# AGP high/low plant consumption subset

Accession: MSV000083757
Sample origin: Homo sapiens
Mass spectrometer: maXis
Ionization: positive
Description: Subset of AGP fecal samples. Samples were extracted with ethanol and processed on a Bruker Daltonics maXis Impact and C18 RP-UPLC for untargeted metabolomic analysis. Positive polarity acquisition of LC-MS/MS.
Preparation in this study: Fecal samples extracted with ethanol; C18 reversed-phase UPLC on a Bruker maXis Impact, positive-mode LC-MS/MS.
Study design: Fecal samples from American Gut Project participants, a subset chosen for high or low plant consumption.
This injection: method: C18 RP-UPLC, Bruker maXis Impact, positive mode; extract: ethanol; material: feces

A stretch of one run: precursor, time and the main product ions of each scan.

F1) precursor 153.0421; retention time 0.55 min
153.042  100%;
129.022  19%;
128.051  16%;
110.033  12%;
111.038  10%;
107.002  5%

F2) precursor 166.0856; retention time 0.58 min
120.082  100%;
166.085  28%;
84.962  27%;
119.859  12%;
103.055  11%;
131.037  11%;
81.034  9%;
149.054  9%;
121.964  8%;
140.945  8%;
125.963  6%;
120.049  4%

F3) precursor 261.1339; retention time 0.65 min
261.133  100%;
244.115  16%;
144.070  14%;
197.883  11%;
237.006  10%;
84.046  9%;
171.053  9%;
242.122  9%;
86.098  9%;
147.046  9%;
199.109  7%;
198.114  6%;
153.064  6%;
172.034  6%

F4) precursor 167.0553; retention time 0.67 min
84.960  100%;
120.081  36%;
167.053  28%;
143.994  19%;
125.988  18%;
95.084  13%;
162.991  11%;
86.960  11%;
113.968  10%;
122.085  10%;
149.044  6%

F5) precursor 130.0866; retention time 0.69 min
130.088  100%;
84.082  47%;
84.989  11%;
84.958  7%

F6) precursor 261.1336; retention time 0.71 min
261.132  100%;
132.099  21%;
244.117  10%;
130.063  4%;
222.007  4%;
118.939  4%;
236.881  4%;
171.055  4%;
243.999  4%;
255.005  3%;
237.005  3%;
233.980  3%;
170.121  3%;
227.011  3%

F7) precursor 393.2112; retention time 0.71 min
393.209  100%;
347.189  5%;
136.973  4%;
325.145  4%;
166.049  4%;
156.981  4%;
81.068  3%;
122.059  3%;
164.987  3%;
345.981  3%;
174.076  3%;
245.047  3%;
391.211  3%;
277.077  3%

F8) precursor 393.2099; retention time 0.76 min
393.209  100%;
347.192  6%;
365.197  3%;
367.211  3%;
234.138  2%;
328.077  2%;
330.995  2%;
269.108  2%;
329.182  2%;
224.983  2%;
253.047  2%;
331.213  2%;
261.018  2%;
267.974  2%

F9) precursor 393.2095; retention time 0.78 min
393.209  100%;
329.184  5%;
347.193  5%;
126.050  4%;
201.998  4%;
365.197  4%;
370.177  4%;
335.059  4%;
277.107  3%;
367.881  3%;
138.097  3%;
185.052  3%;
103.039  3%;
221.133  3%

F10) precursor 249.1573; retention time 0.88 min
136.072  100%;
179.093  11%;
186.154  11%;
160.124  10%;
205.084  10%;
192.066  9%;
163.908  8%;
137.072  7%;
201.991  7%;
221.038  7%;
178.085  6%;
179.021  6%;
230.091  6%

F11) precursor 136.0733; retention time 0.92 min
136.073  100%

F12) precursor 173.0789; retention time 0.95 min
173.077  100%;
84.961  44%;
114.091  35%;
150.029  27%;
131.928  19%;
85.066  17%;
144.975  14%;
149.945  13%;
136.937  12%;
124.072  12%;
162.013  11%;
105.031  7%

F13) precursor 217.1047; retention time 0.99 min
217.106  100%;
98.103  12%;
116.005  11%;
125.022  11%;
86.059  10%;
110.061  10%;
147.985  9%;
85.069  9%;
84.961  8%;
170.993  8%;
85.946  8%;
169.949  8%;
215.090  7%;
180.154  7%

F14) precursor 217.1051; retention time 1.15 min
217.105  100%;
184.046  14%;
188.924  12%;
122.074  11%;
113.983  10%;
119.983  9%;
198.181  9%;
84.961  7%;
149.013  6%

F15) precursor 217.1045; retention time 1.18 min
217.104  100%;
121.062  14%;
152.904  14%;
136.956  13%;
199.097  13%;
202.958  13%;
103.005  12%;
143.032  12%;
146.905  12%;
92.899  11%;
155.072  10%;
174.188  8%

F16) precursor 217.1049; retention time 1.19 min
217.103  100%;
122.059  20%;
193.139  14%;
176.959  14%;
192.962  12%;
151.941  9%;
205.014  8%;
186.149  7%;
151.075  7%;
123.091  7%;
128.986  7%;
113.959  5%;
194.048  5%

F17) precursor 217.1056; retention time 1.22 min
217.104  100%;
174.974  15%;
169.946  11%;
164.992  11%;
194.991  11%;
199.090  9%;
94.068  9%;
149.100  7%;
170.062  7%;
153.114  5%;
175.054  3%

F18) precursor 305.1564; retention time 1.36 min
305.154  100%;
263.903  15%;
255.891  10%;
227.126  9%;
174.038  9%;
238.875  9%;
253.893  9%;
190.874  8%;
199.046  8%;
237.886  8%;
146.079  7%;
174.001  7%;
242.883  6%;
264.906  6%

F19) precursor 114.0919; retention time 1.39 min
114.091  100%;
90.948  24%;
108.956  11%;
79.055  8%;
96.080  4%

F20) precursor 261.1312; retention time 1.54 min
261.129  100%;
235.047  10%;
258.028  8%;
174.972  8%;
126.987  7%;
204.914  5%;
188.007  5%;
202.993  4%;
189.078  4%;
203.068  3%;
236.954  3%

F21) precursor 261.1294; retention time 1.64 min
261.130  100%;
259.119  15%;
148.969  13%;
186.934  13%;
157.016  12%;
250.042  9%;
254.959  4%

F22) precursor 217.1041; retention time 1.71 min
217.103  100%;
193.030  19%;
205.049  15%;
154.129  11%;
154.945  6%;
144.080  5%

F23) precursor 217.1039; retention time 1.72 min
217.103  100%;
144.082  34%;
80.059  10%;
170.084  9%;
215.096  7%;
126.093  6%;
182.118  5%

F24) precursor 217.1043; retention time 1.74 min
217.105  100%;
144.084  31%;
123.069  14%;
195.000  12%;
204.986  12%;
192.951  11%;
149.006  10%;
113.966  10%;
170.116  10%;
145.081  9%;
146.995  9%;
174.970  6%;
141.130  5%

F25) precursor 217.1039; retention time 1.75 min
217.104  100%;
87.002  12%;
135.120  11%;
207.025  9%;
192.960  9%;
123.081  7%

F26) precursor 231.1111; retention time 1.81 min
158.097  100%;
130.068  31%;
167.073  26%;
214.090  21%;
184.120  16%;
143.073  14%;
78.988  14%;
156.082  14%;
203.961  11%;
202.221  11%;
203.190  11%;
196.076  9%;
146.064  9%;
116.058  8%

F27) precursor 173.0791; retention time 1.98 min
173.076  100%;
150.016  41%;
149.942  29%;
102.969  27%;
90.948  17%;
99.005  16%;
162.015  14%;
163.022  14%;
161.987  12%;
84.960  10%;
140.953  10%;
122.015  8%;
144.979  6%

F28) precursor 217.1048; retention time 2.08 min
217.105  100%;
171.092  12%;
164.063  11%;
203.083  7%;
175.927  7%;
175.981  6%;
127.025  6%;
126.851  5%

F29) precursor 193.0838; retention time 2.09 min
193.082  100%;
146.938  21%;
117.090  15%;
135.046  14%;
164.952  12%;
167.071  12%;
107.052  10%;
151.046  10%;
166.026  10%;
150.935  8%;
181.983  7%;
153.008  7%;
169.044  5%

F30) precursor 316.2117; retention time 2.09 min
316.210  100%;
216.122  43%;
305.953  26%;
98.058  21%;
105.033  17%;
177.999  17%;
206.132  17%;
273.892  17%;
255.257  14%;
252.885  13%;
82.074  13%;
83.087  11%;
287.883  11%;
176.088  11%

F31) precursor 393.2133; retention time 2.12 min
393.212  100%;
149.021  11%;
329.177  11%;
334.922  9%;
182.996  7%;
225.071  7%;
309.150  6%;
330.065  6%;
347.188  6%;
127.044  6%;
242.981  6%;
238.057  6%;
281.164  6%;
259.155  6%

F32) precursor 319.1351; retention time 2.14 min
319.133  100%;
317.223  21%;
161.107  15%;
103.094  14%;
159.073  14%;
275.115  12%;
123.117  12%;
173.090  12%;
246.916  11%;
250.879  10%;
317.184  10%;
144.955  9%;
215.136  9%;
167.067  7%

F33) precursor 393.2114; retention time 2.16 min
393.210  100%;
347.185  14%;
149.024  13%;
360.136  7%;
115.013  7%;
150.026  7%;
303.843  7%;
293.116  6%;
85.104  6%;
321.235  6%;
165.056  5%;
205.134  5%;
284.854  5%;
329.184  5%

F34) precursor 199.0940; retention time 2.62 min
199.094  100%;
123.084  10%;
153.954  5%;
124.962  5%;
139.075  5%;
146.963  4%;
107.949  4%;
141.004  3%;
95.048  3%;
181.123  3%;
149.981  3%

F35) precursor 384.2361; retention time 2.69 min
89.061  100%;
133.086  76%;
177.113  26%;
80.056  22%;
124.082  16%;
102.068  15%;
155.097  11%;
146.095  6%;
381.703  6%;
91.077  5%;
107.070  5%;
168.111  5%;
166.090  5%;
111.074  5%

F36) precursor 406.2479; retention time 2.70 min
89.061  100%;
133.086  92%;
177.111  28%;
124.081  18%;
80.056  17%;
102.067  14%;
87.045  14%;
155.098  10%;
146.093  10%;
107.069  7%;
144.079  5%;
90.065  5%;
134.091  5%;
166.091  4%

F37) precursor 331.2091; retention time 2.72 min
331.209  100%;
329.195  11%;
329.158  2%;
81.076  1%;
156.069  1%;
225.091  1%;
329.234  1%;
115.076  1%;
131.087  1%;
149.100  1%;
227.183  1%;
307.063  1%;
124.084  1%;
287.188  1%

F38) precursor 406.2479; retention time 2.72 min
133.086  100%;
89.061  96%;
177.114  33%;
87.045  23%;
80.055  20%;
102.069  19%;
404.232  13%;
155.098  12%;
124.084  10%;
134.091  10%;
146.094  9%;
394.220  8%;
117.094  8%;
115.078  8%

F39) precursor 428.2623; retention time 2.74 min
133.086  100%;
89.061  93%;
177.111  33%;
102.067  23%;
117.093  9%;
425.240  8%;
80.056  8%;
207.052  7%;
124.085  7%;
107.071  7%;
131.071  7%;
188.102  7%;
409.189  7%;
221.137  6%

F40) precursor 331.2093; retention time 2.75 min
331.209  100%;
295.096  16%;
267.100  8%;
329.194  5%;
329.147  3%;
81.069  3%;
296.100  3%;
295.148  2%;
170.079  2%;
178.076  2%;
89.060  2%;
249.095  2%;
181.064  2%;
225.103  2%

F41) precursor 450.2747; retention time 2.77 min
89.061  100%;
133.086  63%;
177.111  43%;
80.055  22%;
102.067  20%;
193.049  19%;
87.043  12%;
131.066  10%;
134.089  10%;
124.080  10%;
219.120  10%;
283.180  8%;
393.209  8%;
155.095  8%

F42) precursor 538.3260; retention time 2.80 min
89.061  100%;
133.086  79%;
177.113  29%;
193.051  19%;
155.099  19%;
124.083  15%;
221.140  13%;
87.045  13%;
102.069  9%;
144.076  8%;
237.078  8%;
199.126  7%;
166.090  7%;
146.093  6%

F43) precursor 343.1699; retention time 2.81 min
343.169  100%;
341.154  12%;
291.237  4%;
242.117  4%;
206.084  4%;
327.204  4%;
326.155  3%;
105.071  3%;
79.057  3%;
199.085  3%;
301.178  3%;
136.041  3%;
219.097  3%;
108.083  3%

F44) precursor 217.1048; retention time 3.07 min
217.105  100%;
115.074  16%;
121.100  14%;
83.050  14%;
159.096  12%;
188.165  9%;
182.060  5%

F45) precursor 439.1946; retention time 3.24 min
439.191  100%;
379.172  20%;
437.240  18%;
437.171  18%;
117.071  8%;
307.102  8%;
87.044  7%;
377.152  7%;
79.055  7%;
119.087  7%;
319.139  6%;
380.167  6%;
94.049  6%;
317.165  6%

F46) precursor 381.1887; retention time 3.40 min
381.189  100%;
321.166  29%;
79.055  9%;
379.170  7%;
119.085  7%;
322.166  7%;
121.103  6%;
81.070  5%;
323.148  5%;
224.155  5%;
155.060  5%;
261.144  4%;
259.005  4%;
109.064  4%

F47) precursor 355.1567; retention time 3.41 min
179.035  100%;
299.092  34%;
180.038  14%;
353.157  13%;
197.047  9%;
300.111  9%;
143.093  4%;
353.230  4%;
137.040  4%;
177.126  4%;
178.149  4%;
82.063  4%;
133.039  3%;
281.068  3%

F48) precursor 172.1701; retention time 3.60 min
172.168  100%;
116.109  12%;
102.091  11%;
150.025  6%;
88.076  6%;
95.089  4%;
125.129  4%

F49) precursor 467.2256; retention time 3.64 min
467.227  100%;
407.201  30%;
391.139  8%;
119.087  8%;
305.130  6%;
465.200  6%;
143.084  6%;
465.299  6%;
409.163  6%;
243.093  5%;
245.203  5%;
287.166  5%;
408.206  5%;
409.189  5%

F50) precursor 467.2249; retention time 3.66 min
467.225  100%;
407.199  26%;
465.258  14%;
217.106  11%;
147.121  8%;
391.148  6%;
349.192  6%;
105.072  6%;
173.127  6%;
347.173  5%;
119.088  5%;
409.152  5%;
392.138  5%;
131.087  5%

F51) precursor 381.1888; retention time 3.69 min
381.186  100%;
239.167  24%;
344.272  23%;
179.136  23%;
107.088  16%;
154.085  16%;
123.115  15%;
167.070  15%;
119.089  15%;
105.068  14%;
95.085  14%;
217.129  13%;
124.075  12%;
125.062  12%

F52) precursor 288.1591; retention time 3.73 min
288.157  100%;
201.055  56%;
131.050  53%;
135.044  27%;
84.080  26%;
86.099  22%;
286.144  19%;
112.076  15%;
103.056  15%;
115.056  13%;
161.059  13%;
87.101  12%;
171.043  9%;
139.011  7%

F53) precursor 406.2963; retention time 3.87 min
371.258  100%;
325.253  39%;
372.260  38%;
389.268  28%;
147.116  22%;
353.249  17%;
197.131  13%;
171.116  12%;
183.114  11%;
211.149  11%;
133.104  10%;
149.132  10%;
307.246  10%;
208.188  9%

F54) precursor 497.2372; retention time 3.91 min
497.237  100%;
495.257  53%;
437.219  16%;
435.239  9%;
175.145  7%;
377.196  7%;
91.055  6%;
317.171  6%;
119.088  4%;
375.216  4%;
133.100  3%;
95.085  3%;
117.069  3%;
378.206  3%

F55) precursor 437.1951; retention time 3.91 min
437.191  100%;
406.177  10%;
154.077  10%;
137.060  9%;
291.179  9%;
149.095  8%;
434.338  8%;
107.087  8%;
197.189  8%;
111.083  8%;
123.120  8%;
197.131  8%;
285.003  8%;
257.193  8%

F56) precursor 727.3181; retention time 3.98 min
727.317  100%;
725.333  65%;
226.168  17%;
225.166  16%;
607.266  15%;
285.181  13%;
667.312  13%;
547.252  12%;
425.231  12%;
183.115  12%;
91.054  10%;
427.211  10%;
129.072  9%;
485.251  9%

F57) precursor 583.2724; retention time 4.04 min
583.272  100%;
581.294  79%;
523.255  13%;
201.164  12%;
145.101  11%;
159.118  11%;
117.071  7%;
463.229  6%;
403.211  5%;
81.069  5%;
131.087  5%;
91.058  5%;
521.274  5%;
95.085  4%

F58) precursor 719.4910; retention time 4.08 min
357.278  100%;
358.285  31%;
355.261  14%;
337.252  13%;
135.115  9%;
339.265  9%;
161.132  9%;
145.100  8%;
373.272  8%;
159.121  8%;
221.154  8%;
247.171  8%;
199.149  7%;
215.177  7%

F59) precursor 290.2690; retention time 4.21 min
290.268  100%;
242.246  35%;
178.089  13%;
272.263  10%;
122.084  10%;
81.072  9%;
170.108  9%;
221.062  9%;
227.205  8%;
247.774  8%;
244.260  8%;
185.129  7%;
163.150  6%;
273.187  6%

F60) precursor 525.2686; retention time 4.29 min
525.269  100%;
523.290  47%;
465.245  19%;
405.228  13%;
463.269  12%;
145.105  9%;
463.226  7%;
466.252  7%;
147.121  6%;
91.055  6%;
411.168  6%;
93.069  6%;
522.280  6%;
119.087  6%

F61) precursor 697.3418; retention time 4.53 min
697.342  100%;
695.362  96%;
515.298  22%;
517.275  11%;
397.231  10%;
637.318  10%;
105.071  9%;
575.322  9%;
457.265  8%;
89.060  8%;
455.276  8%;
395.257  7%;
578.304  6%;
576.322  6%

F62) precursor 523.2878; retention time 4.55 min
523.289  100%;
463.263  18%;
125.000  11%;
520.342  9%;
184.072  8%;
121.100  7%;
521.339  7%;
104.109  7%;
345.216  6%;
107.087  6%;
135.118  6%;
403.249  6%;
465.248  6%;
147.117  6%

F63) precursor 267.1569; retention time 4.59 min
267.154  100%;
191.114  15%;
178.091  12%;
265.186  12%;
97.102  10%;
121.103  10%;
207.179  9%;
113.100  9%;
220.208  9%;
81.109  7%;
205.124  7%;
225.185  6%

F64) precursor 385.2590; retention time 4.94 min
205.193  100%;
149.132  46%;
135.119  35%;
79.054  29%;
109.102  22%;
206.195  20%;
163.145  19%;
95.085  17%;
93.071  14%;
81.073  14%;
265.215  13%;
325.235  10%;
121.103  10%;
107.088  9%

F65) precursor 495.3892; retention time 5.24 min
89.060  100%;
133.085  62%;
177.111  22%;
85.103  13%;
435.271  13%;
169.194  13%;
213.222  12%;
493.314  10%;
327.200  9%;
113.131  8%;
283.175  7%;
257.247  6%;
107.069  6%;
375.246  6%

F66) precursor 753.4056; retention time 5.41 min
751.519  100%;
753.403  86%;
751.422  23%;
573.339  18%;
513.324  16%;
633.361  10%;
693.380  8%;
511.336  7%;
133.100  7%;
571.359  7%;
453.301  6%;
634.360  5%;
89.059  5%;
149.131  5%

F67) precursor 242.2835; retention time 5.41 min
242.283  100%;
84.092  9%;
87.043  5%

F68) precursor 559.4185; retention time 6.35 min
559.418  100%;
557.367  13%;
319.138  2%;
283.265  1%;
499.355  1%

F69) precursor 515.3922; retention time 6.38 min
515.393  100%;
513.341  19%;
275.107  1%;
283.264  1%

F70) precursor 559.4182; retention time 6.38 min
559.419  100%;
557.366  13%;
319.137  1%;
133.088  1%;
89.059  1%;
557.453  1%;
124.081  1%;
144.081  1%;
283.268  1%;
121.101  1%

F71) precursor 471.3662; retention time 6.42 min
471.366  100%;
469.311  13%;
289.291  1%;
283.264  1%;
109.103  1%;
97.102  1%

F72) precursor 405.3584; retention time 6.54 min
283.262  100%;
195.124  36%;
133.085  24%;
89.062  24%;
284.266  10%;
85.104  6%;
137.059  6%;
405.355  5%;
95.088  5%;
107.072  5%;
166.086  4%;
90.065  4%;
155.182  4%;
151.095  4%

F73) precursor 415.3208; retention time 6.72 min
271.205  100%;
253.197  57%;
415.319  45%;
159.116  27%;
157.100  22%;
272.209  18%;
147.117  12%;
254.200  12%;
121.103  12%;
133.101  9%;
175.113  9%;
145.101  9%;
158.106  7%;
109.101  7%

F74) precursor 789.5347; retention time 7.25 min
789.536  100%;
311.296  20%;
312.299  12%;
785.544  11%;
786.546  11%;
193.052  4%;
787.543  4%;
87.044  3%;
81.072  2%;
313.296  1%;
109.103  1%;
611.432  1%;
786.022  1%;
787.615  1%

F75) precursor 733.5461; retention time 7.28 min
733.546  100%;
731.493  37%;
283.262  4%;
312.299  3%;
184.073  3%;
311.290  2%;
159.122  2%;
81.072  2%;
370.366  2%;
109.102  2%;
221.136  2%;
121.104  2%;
95.085  2%;
87.043  2%

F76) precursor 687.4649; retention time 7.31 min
687.464  100%;
685.487  3%;
89.061  3%;
311.295  3%;
177.112  3%;
684.564  2%;
667.537  2%;
371.366  2%;
109.102  2%;
312.304  2%;
684.652  1%;
133.086  1%;
95.084  1%;
684.502  1%

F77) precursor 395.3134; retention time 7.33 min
395.314  100%;
393.316  15%;
117.069  5%;
292.712  4%;
183.115  3%;
123.111  3%;
177.138  3%;
228.111  3%;
91.057  3%;
272.217  3%;
135.116  3%;
347.029  2%;
248.209  2%;
131.084  2%

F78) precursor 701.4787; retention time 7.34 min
701.480  100%;
311.293  17%;
312.295  6%;
698.485  3%;
119.085  2%;
699.546  2%;
641.458  1%;
283.265  1%;
697.493  1%;
397.378  1%;
313.308  1%;
86.065  1%;
383.362  1%;
419.227  1%

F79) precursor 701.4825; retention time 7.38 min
701.482  100%;
698.492  19%;
311.296  16%;
697.488  9%;
312.301  6%;
699.491  5%;
699.557  3%;
95.086  3%;
135.116  2%;
193.050  2%;
81.069  2%;
459.406  1%;
313.302  1%;
97.101  1%

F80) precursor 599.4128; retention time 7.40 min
599.413  100%;
311.293  2%;
579.484  2%;
89.059  1%;
596.427  1%;
315.139  1%;
121.103  1%;
117.090  1%;
133.086  1%;
580.489  1%;
322.267  1%;
312.303  1%;
177.114  1%;
313.305  1%

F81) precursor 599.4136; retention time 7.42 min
599.413  100%;
89.061  1%;
553.413  1%;
579.495  1%;
312.300  1%;
133.084  1%;
123.116  1%;
311.290  1%;
117.092  1%;
177.116  1%;
596.456  1%

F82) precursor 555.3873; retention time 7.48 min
555.387  100%;
311.289  1%;
89.059  1%;
317.320  1%;
279.230  1%;
535.452  1%;
95.086  1%;
283.172  1%;
271.115  1%;
133.086  1%;
123.116  1%;
509.380  1%

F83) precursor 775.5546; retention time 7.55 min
775.555  100%;
283.264  8%;
339.324  5%;
311.296  4%;
340.328  3%;
284.268  2%;
772.600  1%;
773.543  1%;
771.608  1%;
463.245  1%;
87.045  1%;
341.327  1%;
255.228  1%;
312.296  1%

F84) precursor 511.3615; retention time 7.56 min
511.361  100%;
142.029  2%;
369.349  1%;
105.071  1%;
509.377  1%;
81.073  1%;
286.293  1%;
491.449  1%;
313.303  1%;
508.382  1%;
449.414  1%;
110.090  1%;
173.140  1%;
384.080  1%

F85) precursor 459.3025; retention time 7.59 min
347.177  100%;
235.052  81%;
403.239  60%;
291.114  39%;
348.177  18%;
404.243  13%;
147.116  12%;
236.055  10%;
459.302  9%;
159.022  8%;
311.292  6%;
292.116  5%;
365.189  4%;
405.245  4%

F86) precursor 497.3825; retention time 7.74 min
497.380  100%;
98.984  16%;
85.102  4%;
83.084  4%;
199.133  4%;
283.262  4%;
111.121  4%;
317.323  3%;
109.107  3%;
95.084  3%;
123.114  3%;
316.205  3%;
393.085  2%;
203.145  2%

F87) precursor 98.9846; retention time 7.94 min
98.984  100%;
80.974  10%

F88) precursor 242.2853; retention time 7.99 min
242.284  100%;
107.087  11%;
85.101  9%;
113.130  5%

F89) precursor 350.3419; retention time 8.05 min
350.343  100%;
120.079  8%;
137.096  8%;
85.101  7%;
97.102  7%;
128.062  7%;
130.070  6%;
95.050  6%;
293.208  6%;
147.118  6%;
155.081  6%;
326.001  6%;
334.174  6%;
280.263  5%

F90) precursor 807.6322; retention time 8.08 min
807.638  100%;
804.589  57%;
803.583  48%;
309.279  30%;
805.590  11%;
117.090  8%;
376.357  7%;
283.259  6%;
310.284  6%;
805.656  5%;
311.295  4%;
98.984  3%;
377.359  3%;
79.056  3%

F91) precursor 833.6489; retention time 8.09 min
833.649  100%;
309.276  5%;
283.267  5%;
310.284  4%;
551.395  4%;
311.294  4%;
829.684  3%;
185.154  3%;
233.176  3%;
655.493  3%;
775.541  3%;
397.345  2%;
81.070  2%;
227.158  2%
